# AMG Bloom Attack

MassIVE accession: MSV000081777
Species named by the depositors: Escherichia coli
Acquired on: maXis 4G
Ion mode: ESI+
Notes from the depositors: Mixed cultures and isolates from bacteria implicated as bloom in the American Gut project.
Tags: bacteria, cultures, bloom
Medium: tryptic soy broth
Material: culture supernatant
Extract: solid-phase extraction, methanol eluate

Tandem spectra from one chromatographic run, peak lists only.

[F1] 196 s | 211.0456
211.045, int 100
183.063, int 12
86.056, int 10
98.015, int 6
154.000, int 4
114.037, int 4
105.987, int 2
169.011, int 2
84.917, int 1
113.019, int 1
138.066, int 1
188.987, int 1
167.997, int 1
86.033, int 1
148.004, int 1
91.005, int 1
112.027, int 1
146.023, int 1

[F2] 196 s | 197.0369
197.036, int 100
153.999, int 14
100.028, int 14
124.053, int 14
98.014, int 10
169.059, int 8
152.997, int 8
156.883, int 7
155.008, int 7
160.993, int 6
126.021, int 6
150.059, int 5
109.033, int 5
168.997, int 5
195.021, int 5
188.052, int 5
134.019, int 4
169.040, int 4

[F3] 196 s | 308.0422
181.997, int 100
136.011, int 81
164.978, int 26
118.991, int 10
183.002, int 9
86.056, int 9
122.984, int 9
127.050, int 8
146.978, int 8
228.949, int 5
137.018, int 5
109.048, int 5
91.011, int 4
95.007, int 4
165.979, int 4
262.060, int 4
131.997, int 3
231.994, int 3

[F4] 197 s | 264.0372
166.009, int 100
120.025, int 95
99.035, int 15
167.012, int 11
121.027, int 6
148.991, int 5
218.050, int 4
103.007, int 4
264.037, int 3
165.967, int 1
86.058, int 1
130.983, int 1

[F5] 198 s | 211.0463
211.046, int 100
86.054, int 19
138.061, int 12
98.014, int 11
183.067, int 8
154.001, int 8
114.039, int 4
87.057, int 4
155.082, int 4
194.028, int 4
152.989, int 4
166.045, int 4
168.975, int 3
126.019, int 3
79.015, int 3
180.043, int 3
179.995, int 2
91.015, int 2

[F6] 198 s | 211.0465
211.046, int 100
183.064, int 16
154.003, int 13
86.057, int 9
194.030, int 6
98.014, int 5
138.057, int 4
167.081, int 4
193.018, int 4
136.047, int 3
132.953, int 3
121.005, int 3
108.034, int 3
156.087, int 3
136.997, int 3
184.012, int 3
195.962, int 3
137.049, int 3

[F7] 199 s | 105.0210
105.021, int 100
79.016, int 14
103.004, int 11
95.004, int 3

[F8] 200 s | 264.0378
166.010, int 100
120.025, int 86
86.056, int 19
99.034, int 19
231.992, int 13
218.031, int 12
166.964, int 11
226.071, int 10
132.999, int 10
205.082, int 10
122.012, int 9
191.003, int 8
220.974, int 8
261.985, int 8
120.097, int 8
126.981, int 8
90.909, int 7
165.970, int 7

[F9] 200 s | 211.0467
211.046, int 100
98.015, int 22
86.056, int 10
183.066, int 8
114.037, int 4
154.004, int 4
184.033, int 4
139.066, int 3
138.075, int 3
139.013, int 3
184.071, int 3
209.031, int 3
109.026, int 3
127.030, int 3
140.076, int 3
166.987, int 3
86.018, int 2
175.944, int 2

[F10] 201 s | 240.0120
198.021, int 100
152.034, int 24
199.027, int 14
240.011, int 6
96.001, int 5
153.046, int 4
141.982, int 4
95.990, int 4
190.969, int 3
142.993, int 3
114.914, int 2
197.953, int 2
216.944, int 2
136.051, int 2
179.034, int 2
194.058, int 2
238.005, int 2
102.990, int 2

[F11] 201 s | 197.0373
197.038, int 100
169.057, int 9
98.014, int 8
152.038, int 8
154.004, int 6
124.054, int 5
121.024, int 4
100.030, int 3
141.076, int 3
83.012, int 2
104.021, int 2
91.016, int 2
81.031, int 2
135.030, int 2
141.986, int 2
161.981, int 2
173.983, int 2
150.064, int 1

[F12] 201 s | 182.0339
182.032, int 100
136.047, int 29
159.896, int 25
155.042, int 18
156.999, int 11
159.977, int 11
164.981, int 11
116.991, int 10
83.043, int 10
118.012, int 9
86.056, int 9
155.996, int 9
145.006, int 8
80.011, int 8
94.020, int 8
122.006, int 7
127.064, int 7
111.916, int 7
